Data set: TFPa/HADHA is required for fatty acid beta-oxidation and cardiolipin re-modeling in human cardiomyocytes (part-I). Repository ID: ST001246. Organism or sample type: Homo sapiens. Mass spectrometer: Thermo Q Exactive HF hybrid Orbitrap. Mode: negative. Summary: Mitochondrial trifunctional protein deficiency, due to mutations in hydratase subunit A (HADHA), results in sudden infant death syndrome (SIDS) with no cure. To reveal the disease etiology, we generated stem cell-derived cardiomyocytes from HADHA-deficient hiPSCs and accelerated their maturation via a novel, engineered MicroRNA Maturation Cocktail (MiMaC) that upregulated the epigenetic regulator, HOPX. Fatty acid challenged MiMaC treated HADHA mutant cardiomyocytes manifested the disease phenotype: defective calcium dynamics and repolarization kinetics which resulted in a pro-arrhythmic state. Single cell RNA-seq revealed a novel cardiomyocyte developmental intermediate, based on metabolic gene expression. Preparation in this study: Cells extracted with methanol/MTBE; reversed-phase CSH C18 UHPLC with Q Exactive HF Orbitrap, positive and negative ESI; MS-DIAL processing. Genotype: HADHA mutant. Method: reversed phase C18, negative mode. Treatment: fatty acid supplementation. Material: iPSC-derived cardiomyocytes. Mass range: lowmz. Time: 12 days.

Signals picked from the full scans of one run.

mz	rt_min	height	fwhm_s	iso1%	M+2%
159.9853	10.59	1.5e5	3	-	-
244.9529	10.59	1.4e5	4	-	-
340.9400	10.59	1.4e5	3	-	-
223.9844	10.59	1.1e5	3	-	-
435.3407	10.59	1.1e5	6	-	-
212.0973	10.59	1.7e5	17	-	-
211.2263	10.61	1.4e5	7	-	-
212.0557	10.62	2.3e5	9	-	-
211.2287	10.62	1.7e5	5	-	-
212.9263	10.63	2.0e5	5	-	-
116.9197	10.64	2.4e5	6	-	-
160.9786	10.64	1.4e5	3	-	-
445.3540	10.64	1.3e5	4	-	-
212.0193	10.64	7.8e5	6	-	-
831.6599	10.66	1.9e5	2	-	-
996.7882	10.66	1.8e5	3	64	-
945.7559	10.66	1.5e5	2	36	-
995.7852	10.66	1.7e5	6	-	-
270.9749	10.66	1.4e5	3	-	-
176.9491	10.67	1.2e5	7	-	-
212.1338	10.69	6.6e5	4	-	-
166.9829	10.69	1.4e5	7	-	-
380.2727	10.70	1.4e5	2	-	-
171.0665	10.70	1.2e5	4	-	-
262.9762	10.71	6.9e5	9	-	-
141.0521	10.71	4.4e5	22	-	-
344.9790	10.71	4.3e5	9	-	-
129.9746	10.71	3.3e5	72	-	-
323.2204	10.71	3.3e5	4	-	-
337.2362	10.71	3.0e5	4	-	-
351.2521	10.71	2.9e5	6	13	-
164.0456	10.71	2.8e5	49	-	-
172.9571	10.71	2.2e5	6	-	-
333.1555	10.71	2.1e5	7	-	-
186.0388	10.71	2.0e5	7	-	-
903.7678	10.71	1.9e5	3	46	-
391.1980	10.71	1.8e5	5	-	-
248.9604	10.71	1.8e5	8	-	-
282.2521	10.71	1.8e5	9	-	-
373.0109	10.71	1.7e5	3	-	-
455.2505	10.71	1.6e5	3	-	-
232.0448	10.71	1.6e5	6	-	-
407.1921	10.71	1.6e5	5	-	-
407.2835	10.71	1.5e5	4	-	-
231.0524	10.71	1.4e5	9	-	-
273.1345	10.71	1.4e5	3	-	-
137.0345	10.71	1.4e5	3	-	-
391.1432	10.71	1.3e5	11	-	-
395.1920	10.71	1.3e5	6	-	-
419.2292	10.71	1.3e5	3	-	-
187.0969	10.71	1.3e5	2	-	-
212.0168	10.72	8.0e5	3	-	-
298.1300	10.72	4.3e5	95	-	-
188.9709	10.72	3.7e5	70	-	-
893.7385	10.72	3.4e5	4	53	35
330.9636	10.72	3.3e5	5	-	-
109.0395	10.72	3.2e5	60	-	-
383.1746	10.72	2.9e5	39	18	-
255.0726	10.72	2.8e5	10	-	-
417.3221	10.72	2.6e5	23	-	-
379.1975	10.72	2.5e5	6	-	-
245.0682	10.72	2.5e5	16	-	-
212.0934	10.72	2.3e5	8	-	-
341.1278	10.72	2.2e5	4	-	-
929.7836	10.72	2.1e5	4	69	-
241.1080	10.72	1.9e5	7	-	-
140.9851	10.72	1.5e5	7	-	-
185.0813	10.72	1.5e5	6	-	-
215.8973	10.72	1.5e5	13	-	-
212.0523	10.72	1.5e5	2	-	-
303.1450	10.72	1.3e5	4	-	-
246.0612	10.72	1.2e5	8	-	-
245.9837	10.72	1.2e5	5	-	-
212.0383	10.72	1.2e5	2	-	-
263.0127	10.72	1.1e5	4	-	-
142.0192	10.72	6.1e5	165	-	-
187.0091	10.72	2.2e5	25	-	-
212.9267	10.72	2.1e5	6	-	-
127.0365	10.73	4.5e5	58	-	-
174.9538	10.73	2.7e5	120	-	-
305.1607	10.73	1.4e5	5	-	-
294.1794	10.74	2.1e5	8	-	-
211.2274	10.74	2.0e5	7	-	-
259.1188	10.74	1.8e5	7	-	-
349.2364	10.74	1.8e5	6	-	-
185.0462	10.74	1.4e5	7	-	-
160.9380	10.74	1.4e5	5	-	-
143.0702	10.74	1.3e5	5	-	-
363.2025	10.74	1.3e5	4	-	-
139.0059	10.74	6.2e5	18	-	-
291.0074	10.74	4.9e5	10	-	-
919.7547	10.74	3.8e5	4	60	48
358.9948	10.74	3.6e5	4	-	-
437.2396	10.74	2.2e5	2	-	-
820.6435	10.74	2.0e5	6	51	-
258.2518	10.74	2.0e5	8	-	-
469.2657	10.74	2.0e5	4	-	-
453.2346	10.74	1.9e5	2	-	-
365.2672	10.74	1.8e5	7	-	-
1021.8013	10.74	1.8e5	3	60	-
705.5537	10.74	1.6e5	4	-	-
317.1605	10.74	1.5e5	6	-	-
157.0108	10.74	1.5e5	2	-	-
180.9722	10.74	1.5e5	8	-	-
313.1915	10.74	1.4e5	2	-	-
416.2838	10.74	1.4e5	4	-	-
473.2821	10.74	1.4e5	4	-	-
391.4296	10.74	1.4e5	8	-	-
145.0503	10.74	1.2e5	3	-	-
577.4149	10.75	3.0e5	65	-	-
391.3120	10.75	1.5e5	3	-	-
347.1709	10.75	1.2e5	7	-	-
117.0446	10.75	1.2e5	4	-	-
119.9457	10.76	5.1e5	3	-	-
345.1377	10.76	1.4e5	3	-	-
154.9952	10.76	1.2e5	3	-	-
208.3501	10.77	1.4e5	9	-	-
212.0967	10.77	1.2e5	4	-	-
144.0267	10.77	2.9e5	7	-	-
136.0505	10.77	1.3e5	7	-	-
212.1334	10.78	6.4e5	4	-	-
212.0199	10.79	6.5e5	2	-	-
144.0556	10.79	2.2e5	58	-	-
199.1698	10.79	1.4e5	10	-	-
215.8996	10.80	1.3e5	6	-	-
140.9850	10.80	1.6e5	10	-	-
129.9746	10.81	2.8e5	12	-	-
116.9196	10.81	2.7e5	10	-	-
102.9556	10.81	2.6e5	13	-	-
157.9697	10.81	2.0e5	6	-	-
158.9381	10.81	1.9e5	4	-	-
160.9785	10.81	1.6e5	7	-	-
117.9275	10.81	1.5e5	10	-	-
297.2799	10.81	1.3e5	3	-	-
831.6590	10.81	1.3e5	3	-	-
223.9844	10.81	1.2e5	4	-	-
146.0236	10.81	1.2e5	3	-	-
216.9335	10.83	2.5e5	7	-	-
945.7698	10.83	1.8e5	6	-	-
508.3758	10.83	1.6e5	3	-	-
403.3066	10.83	1.4e5	9	-	-
197.0479	10.83	1.3e5	3	-	-
334.9503	10.83	1.3e5	2	-	-
891.6800	10.84	3.6e5	13	-	-
578.4174	10.84	1.5e5	6	-	-
893.6819	10.84	1.3e5	5	-	-
316.9845	10.84	1.3e5	5	-	-
159.9853	10.84	1.2e5	9	-	-
171.0663	10.87	1.2e5	6	-	-
373.0104	10.88	1.3e5	4	-	-
391.3117	10.88	1.3e5	9	-	-
971.7852	10.89	2.3e5	7	86	-
166.9929	10.89	1.6e5	2	-	-
435.3417	10.89	1.2e5	4	-	-
878.6660	10.90	1.4e5	2	-	-
805.6242	10.90	1.3e5	6	-	-
877.6643	10.90	1.2e5	5	-	-
391.4276	10.90	1.2e5	8	-	-
160.9785	10.92	1.7e5	7	-	-
998.8048	10.92	1.2e5	3	-	-
973.7859	10.92	1.2e5	3	-	-
451.3102	10.94	1.3e5	4	-	-
212.0554	10.95	2.2e5	7	-	-
140.9852	10.95	1.6e5	4	-	-
215.8974	10.95	1.4e5	16	-	-
206.9435	10.95	1.2e5	3	-	-
212.9252	10.95	1.7e5	3	-	-
211.2272	10.95	1.7e5	7	-	-
116.9273	10.96	1.1e6	4	-	-
933.7273	10.96	2.9e5	37	-	-
394.2879	10.96	2.4e5	48	-	-
473.2821	10.96	1.4e5	6	-	-
285.2708	10.96	1.2e5	3	-	-
246.0613	10.97	1.2e5	2	-	-
240.9784	10.98	1.8e5	8	-	-
212.1338	10.98	6.0e5	5	-	-
370.2440	10.98	1.6e5	7	-	-
133.0396	10.99	1.2e5	10	-	-
160.9784	11.00	1.8e5	4	-	-
116.9273	11.00	1.1e6	2	-	-
340.9402	11.00	2.4e5	8	-	-
403.3068	11.01	1.1e5	6	-	-
305.0230	11.02	1.5e5	3	-	-
919.7114	11.02	1.4e5	7	-	-
212.0933	11.03	2.3e5	11	-	-
493.3599	11.03	1.9e5	18	-	-
391.1451	11.03	1.2e5	13	-	-
211.2292	11.04	1.8e5	4	-	-
198.0587	11.04	1.7e5	22	-	-
297.2435	11.06	2.0e5	5	-	-
143.0200	11.06	1.6e5	16	-	-
115.0752	11.06	1.4e5	13	-	-
351.2519	11.07	1.4e5	3	-	-
116.9273	11.08	1.1e6	6	-	-
119.9458	11.08	1.1e6	12	-	-
142.0192	11.08	6.0e5	10	-	-
143.9903	11.08	4.1e5	47	-	-
129.9746	11.08	3.9e5	23	-	-
121.9428	11.08	3.9e5	4	-	-
144.0267	11.08	3.1e5	4	-	-
157.9697	11.08	2.9e5	4	-	-
921.7703	11.08	2.2e5	4	49	49
330.9635	11.08	1.9e5	9	-	-
241.1079	11.08	1.6e5	7	-	-
104.9526	11.08	1.6e5	2	-	-
365.2674	11.08	1.6e5	8	-	-
323.2204	11.08	1.3e5	5	-	-
159.9853	11.08	1.3e5	5	-	-
578.4173	11.08	1.2e5	4	-	-
185.0814	11.09	1.2e5	3	-	-
212.0193	11.09	7.5e5	3	-	-
109.0395	11.09	3.1e5	65	-	-
256.0829	11.09	1.5e5	13	-	-
294.1794	11.09	1.3e5	6	-	-
212.0968	11.10	1.6e5	3	-	-
208.3526	11.10	1.3e5	2	-	-
156.0557	11.10	1.2e5	10	-	-
212.0591	11.11	4.1e5	71	-	-
248.9605	11.11	1.2e5	10	-	-
116.9333	11.13	1.2e5	4	-	-
212.0557	11.16	2.4e5	9	-	-
212.0162	11.17	7.6e5	16	-	-
158.9378	11.17	2.0e5	5	-	-
142.0400	11.17	1.5e5	17	-	-
140.9849	11.17	1.5e5	7	-	-
934.7295	11.19	2.3e5	16	-	-
244.9530	11.19	1.6e5	5	-	-
1001.8090	11.19	1.5e5	9	-	-
185.9105	11.19	3.0e5	7	-	-
340.9403	11.19	2.9e5	6	15	-
114.9351	11.19	2.5e5	68	-	-
284.9906	11.19	1.3e5	9	-	-
227.0924	11.19	1.2e5	3	-	-
132.0555	11.20	2.7e5	54	-	-
311.2956	11.20	1.4e5	3	-	-
120.0555	11.21	3.5e5	63	-	-
337.2361	11.21	1.5e5	3	-	-
212.0522	11.23	1.4e5	2	-	-
212.9260	11.23	1.9e5	2	-	-
211.2291	11.23	1.6e5	3	-	-
208.3503	11.24	1.3e5	3	-	-
1115.8942	11.25	1.2e5	6	-	-
132.0192	11.26	3.4e5	54	-	-
212.1307	11.26	7.7e5	18	-	-
212.1344	11.29	4.5e5	5	-	-
253.2172	11.29	1.9e5	6	-	-
122.0348	11.29	1.7e5	17	-	-
469.2658	11.29	1.6e5	3	-	-
160.9785	11.29	1.9e5	18	-	-
216.9335	11.30	2.7e5	25	-	-
212.0558	11.31	2.4e5	13	-	-
156.9800	11.32	9.4e5	47	-	-
394.2632	11.32	4.9e5	17	-	-
102.9307	11.32	4.8e5	30	-	-
220.0197	11.32	2.2e5	17	-	-
226.9626	11.32	2.0e5	19	-	-
211.2266	11.32	1.7e5	4	-	-
135.0348	11.32	1.4e5	9	-	-
919.7118	11.32	1.4e5	9	-	-
185.0462	11.32	1.3e5	4	-	-
334.9505	11.32	1.3e5	7	-	-
339.2000	11.33	2.1e5	39	-	-
159.9780	11.34	5.1e5	41	-	-
160.9729	11.34	4.9e5	26	-	-
481.3309	11.34	1.5e5	9	-	-
157.0861	11.36	1.3e5	2	-	-
368.2473	11.36	5.4e5	25	-	-
370.2440	11.36	1.9e5	18	-	-
116.9196	11.37	4.0e5	38	-	-
159.0121	11.37	1.2e5	6	-	-
117.9275	11.38	1.9e5	9	-	-
369.2409	11.39	8.0e5	38	-	-
240.9784	11.39	2.1e5	25	-	-
141.0185	11.40	1.8e5	9	-	-
212.1338	11.41	5.6e5	10	-	-
892.6831	11.41	1.4e5	3	-	-
391.3118	11.41	1.2e5	3	-	-
208.3502	11.42	1.5e5	5	-	-
345.1374	11.43	1.7e5	11	-	-
212.9249	11.43	1.5e5	5	-	-
337.2363	11.43	1.3e5	3	-	-
211.2291	11.45	1.6e5	5	-	-
244.9529	11.46	1.2e5	7	-	-
100.9247	11.46	1.3e5	3	-	-
212.0550	11.47	1.9e5	10	-	-
777.5929	11.47	1.6e5	4	63	-
123.0552	11.47	1.4e5	2	-	-
705.5539	11.48	1.7e5	3	-	-
451.3105	11.48	1.2e5	3	-	-
212.0526	11.50	1.5e5	4	-	-
332.2705	11.50	1.1e5	5	-	-
107.0238	11.51	1.2e5	3	-	-
212.0188	11.52	7.7e5	4	-	-
116.9712	11.52	6.1e5	69	-	-
144.0267	11.53	1.4e5	7	-	-
223.0198	11.54	3.2e5	79	-	-
211.2297	11.54	1.4e5	5	-	-
180.9722	11.55	1.8e5	2	-	-
256.0829	11.55	1.6e5	8	-	-
212.0156	11.56	6.8e5	7	-	-
248.9603	11.56	1.9e5	7	-	-
212.1296	11.57	8.1e5	4	-	-
141.0521	11.57	5.3e5	42	-	-
231.0526	11.57	2.9e5	6	-	-
171.1017	11.57	1.9e5	15	-	-
252.9472	11.57	1.6e5	10	-	-
215.8993	11.57	1.5e5	10	-	-
352.2129	11.57	1.5e5	6	-	-
363.2024	11.57	1.4e5	3	-	-
141.0460	11.57	1.2e5	5	-	-
258.0802	11.57	1.2e5	3	-	-
373.0108	11.57	1.2e5	6	-	-
240.1057	11.57	1.2e5	9	-	-
344.9790	11.57	4.5e5	8	-	-
246.0612	11.57	2.2e5	6	-	-
199.1698	11.57	1.6e5	6	-	-
155.0007	11.58	3.2e5	83	-	-
277.0282	11.58	2.2e5	12	-	-
209.0665	11.58	1.6e5	6	-	-
334.9505	11.58	1.5e5	11	-	-
302.9689	11.58	1.2e5	6	-	-
136.0505	11.58	1.2e5	9	-	-
194.9880	11.59	3.7e5	75	-	-
333.1554	11.59	2.9e5	7	-	-
241.1079	11.59	2.5e5	7	-	-
317.1606	11.59	2.4e5	6	-	-
146.0236	11.59	1.5e5	2	-	-
274.1814	11.59	1.5e5	5	-	-
185.0422	11.59	1.4e5	4	-	-
412.9670	11.59	1.4e5	5	-	-
227.0923	11.59	1.3e5	2	-	-
320.9348	11.59	1.3e5	6	-	-
361.1871	11.59	1.2e5	2	-	-
269.0883	11.60	7.7e5	7	-	-
276.9916	11.60	7.2e5	10	-	-
166.0320	11.60	7.0e5	7	7	-
316.1040	11.60	6.3e5	10	7	-
155.0703	11.60	4.9e5	6	-	-
330.9636	11.60	4.1e5	6	-	-
358.9948	11.60	3.5e5	7	-	-
394.2876	11.60	2.7e5	8	-	-
383.1745	11.60	2.7e5	10	20	-
363.2576	11.60	2.6e5	8	-	-
379.1975	11.60	2.4e5	6	-	-
465.3256	11.60	2.3e5	23	-	-
341.1277	11.60	2.2e5	7	-	-
323.2205	11.60	2.1e5	6	-	-
291.0438	11.60	2.1e5	5	-	-
259.1187	11.60	2.0e5	6	-	-
172.9571	11.60	1.9e5	6	-	-
143.1066	11.60	1.8e5	2	-	-
232.0448	11.60	1.8e5	6	-	-
337.2362	11.60	1.7e5	10	-	-
351.2517	11.60	1.7e5	8	-	-
185.0813	11.60	1.6e5	10	-	-
426.9821	11.60	1.5e5	6	-	-
349.2415	11.60	1.5e5	7	-	-
508.3770	11.60	1.5e5	2	-	-
305.1606	11.60	1.5e5	7	-	-
287.1146	11.60	1.3e5	3	-	-
435.2235	11.60	1.3e5	6	-	-
303.1452	11.60	1.3e5	2	-	-
217.1075	11.60	1.2e5	3	-	-
243.1235	11.60	1.2e5	5	-	-
262.9762	11.60	5.9e5	10	-	-
255.0726	11.60	4.3e5	6	-	-
156.9899	11.60	1.8e5	6	-	-
289.0323	11.60	1.5e5	2	-	-
316.9842	11.60	1.5e5	5	-	-
145.0502	11.60	1.5e5	2	-	-
315.1449	11.60	1.3e5	3	-	-
197.0479	11.61	1.7e5	7	-	-
208.3525	11.61	1.4e5	3	-	-
212.0966	11.61	1.4e5	5	-	-
148.0506	11.61	1.4e5	5	-	-
215.8966	11.61	1.3e5	3	-	-
187.0968	11.61	1.2e5	6	-	-
127.0365	11.62	4.2e5	12	-	-
220.9599	11.62	3.1e5	162	-	-
337.3115	11.62	2.2e5	5	-	-
321.1553	11.62	1.8e5	6	-	-
407.1923	11.62	1.8e5	6	-	-
453.2343	11.62	1.8e5	3	-	-
294.1794	11.62	1.7e5	11	-	-
140.9853	11.62	1.5e5	6	-	-
449.2395	11.62	1.5e5	2	-	-
455.2503	11.62	1.4e5	3	-	-
375.2026	11.62	1.3e5	6	-	-
440.9978	11.62	1.3e5	3	-	-
305.0230	11.62	1.2e5	3	-	-
348.9661	11.62	1.2e5	3	-	-
209.0040	11.63	3.8e5	80	-	-
129.9746	11.63	3.3e5	27	-	-
159.0657	11.63	2.1e5	10	-	-
391.1977	11.63	1.9e5	8	-	-
143.0200	11.63	1.5e5	13	-	-
270.9750	11.63	1.3e5	4	-	-
347.1710	11.63	1.3e5	9	-	-
102.9555	11.63	3.2e5	12	-	-
437.2393	11.63	2.0e5	5	-	-
